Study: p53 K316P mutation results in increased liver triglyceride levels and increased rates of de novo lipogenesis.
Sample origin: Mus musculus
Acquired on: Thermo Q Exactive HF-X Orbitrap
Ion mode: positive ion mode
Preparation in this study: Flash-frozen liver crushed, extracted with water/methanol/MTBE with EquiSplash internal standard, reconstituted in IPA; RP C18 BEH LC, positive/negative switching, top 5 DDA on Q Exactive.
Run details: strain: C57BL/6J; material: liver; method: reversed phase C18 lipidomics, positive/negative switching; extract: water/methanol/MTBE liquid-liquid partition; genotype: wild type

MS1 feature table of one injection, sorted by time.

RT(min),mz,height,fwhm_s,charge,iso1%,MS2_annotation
14.01,547.4724,1.1e8,5,1,38,C35H63O4+
14.01,851.7096,8.6e7,5,-,-,C53H96O6 [M+Na]+
14.03,601.5190,1.6e9,8,1,41,C39H69O4+
14.05,898.7857,6.7e9,11,1,63,TG 54:5; C57H100O6 [M+NH4]+
14.05,599.5035,2.1e9,8,1,42,
14.05,881.7591,4.9e8,10,1,60,
14.05,1753.5244,5.1e7,8,1,116,
14.07,872.7705,1.2e10,8,1,63,
14.07,575.5034,2.4e9,8,1,41,
14.07,855.7438,8.6e8,8,1,62,
14.07,1727.5066,7.4e7,8,1,102,
14.07,942.8505,4.7e7,14,1,47,
14.07,837.7316,3.6e7,8,1,68,
14.12,922.7862,2.2e9,7,1,66,
14.12,905.7580,1.6e8,7,1,63,
14.12,649.5193,1.2e8,7,1,51,
14.14,623.5036,1.0e8,8,1,46,
14.14,927.7421,9.0e7,7,1,64,
14.17,877.7256,1.8e8,16,1,60,
14.17,953.7582,4.5e7,8,1,61,
14.17,1500.4130,3.9e7,5,1,63,
14.19,653.5494,7.2e7,10,1,41,
14.19,369.3518,6.5e7,8,1,27,C27H45+
14.21,950.8165,1.2e9,11,1,64,
14.21,860.7704,4.2e8,5,1,63,TG 51:3; C54H98O6 [M+NH4]+
14.21,976.8322,2.5e8,11,1,70,
14.21,933.7899,1.2e8,11,1,66,
14.21,955.7719,7.8e7,11,1,65,
14.21,587.5036,6.7e7,7,1,37,C38H67O4+
14.21,834.7544,6.6e7,7,1,59,TG 49:2; C52H96O6 [M+NH4]+
14.21,563.5039,6.2e7,5,1,42,C36H67O4+
14.21,561.4878,5.6e7,5,1,49,C36H65O4+
14.23,924.8013,3.1e9,11,1,65,C59H106NO6+
14.23,886.7859,5.1e8,8,1,65,TG 53:4; C56H100O6 [M+NH4]+
14.23,907.7744,2.9e8,11,1,70,
14.23,651.5348,2.3e8,8,1,46,
14.23,929.7568,2.3e8,10,1,64,
14.23,912.8015,1.2e8,10,1,67,TG 55:5; C58H102O6 [M+NH4]+
14.23,589.5191,1.1e8,8,1,38,
14.23,891.7402,3.8e7,7,1,58,
14.26,625.5191,3.4e8,7,1,45,C41H69O4+
14.28,903.7411,2.7e8,7,1,65,
14.28,919.7160,4.0e7,7,1,63,
14.28,936.8008,4.0e7,12,1,79,
14.28,968.8649,3.6e7,8,1,60,
14.30,759.7225,5.4e7,5,1,43,
14.30,1002.8473,3.8e7,10,-,-,
14.33,549.4882,1.5e8,7,1,39,C35H65O4+
14.35,603.5345,7.3e8,14,1,41,
14.35,822.7555,6.4e7,7,1,54,TG 48:1; C51H96O6 [M+NH4]+
14.37,900.8019,4.4e9,11,1,64,
14.37,601.5196,2.9e9,10,1,43,C39H69O4+
14.37,577.5194,1.7e9,10,1,38,
14.37,1731.5411,1.2e8,7,1,122,
14.37,1757.5556,6.1e7,10,1,116,
14.39,874.7867,1.2e10,8,1,62,
14.39,575.5039,2.0e9,10,1,41,C37H67O4+
14.39,848.7707,1.5e9,10,1,58,TG 50:2; C53H98O6 [M+NH4]+
14.39,857.7597,2.5e8,8,1,61,
14.39,1705.5259,4.6e7,8,1,131,
14.42,551.5039,2.2e8,10,1,37,
14.44,883.7750,1.7e8,12,1,63,
14.44,853.7254,5.0e7,14,1,56,C53H98O6 [M+Na]+
14.46,879.7415,2.7e8,18,1,60,C55H100O6 [M+Na]+
14.46,905.7571,1.8e8,14,1,62,
14.46,627.5348,1.8e8,16,1,43,
14.46,944.8652,4.1e7,15,1,64,
14.46,895.7157,4.0e7,18,1,61,
14.46,1002.8494,3.6e7,10,1,75,TG 62:9; C65H108O6 [M+NH4]+
14.48,976.8333,1.5e8,8,1,74,C63H110NO6+
14.48,630.5546,3.7e7,15,-,-,
14.51,926.8172,1.5e9,14,1,66,C59H108NO6+
14.51,978.8478,1.9e8,12,1,66,TG 60:7; C63H108O6 [M+NH4]+
14.51,909.7898,1.7e8,8,1,62,
14.51,653.5503,1.4e8,7,1,51,C43H73O4+
14.53,952.8325,6.9e8,11,1,68,TG 58:6; C61H106O6 [M+NH4]+
14.53,935.8056,7.4e7,8,1,67,
14.53,563.5035,7.2e7,7,1,37,C36H67O4+
14.53,1079.9469,4.1e7,7,1,78,
14.55,888.8015,7.5e8,7,1,62,
14.55,862.7862,3.0e8,7,1,57,
14.55,914.8171,1.8e8,8,1,70,TG 55:4; C58H104O6 [M+NH4]+
14.55,589.5193,1.4e8,7,1,43,
14.55,591.5350,1.1e8,7,1,44,
14.55,893.7568,8.6e7,5,1,74,
14.55,957.7880,8.3e7,10,1,68,
14.55,836.7707,6.5e7,7,1,54,TG 49:1; C52H98O6 [M+NH4]+
14.55,615.5346,5.8e7,7,1,50,
14.55,896.7700,4.1e7,14,-,-,C57H98O6 [M+NH4]+
14.55,867.7411,3.7e7,7,1,62,
14.55,651.5349,3.7e7,11,1,47,
14.58,369.3517,9.9e8,7,1,29,C27H45+
14.58,671.5739,1.7e8,5,1,45,
14.58,666.6185,1.4e8,7,1,46,CE 18:2; C45H76O2 [M+NH4]+
14.58,1315.2048,8.0e7,7,1,105,
14.58,1053.9303,6.3e7,7,1,69,
14.60,931.7725,2.1e8,11,1,66,C59H104O6 [M+Na]+
14.60,625.5190,7.7e7,7,1,42,
14.62,761.7380,4.3e8,5,1,56,
14.62,778.7646,1.4e8,5,1,57,
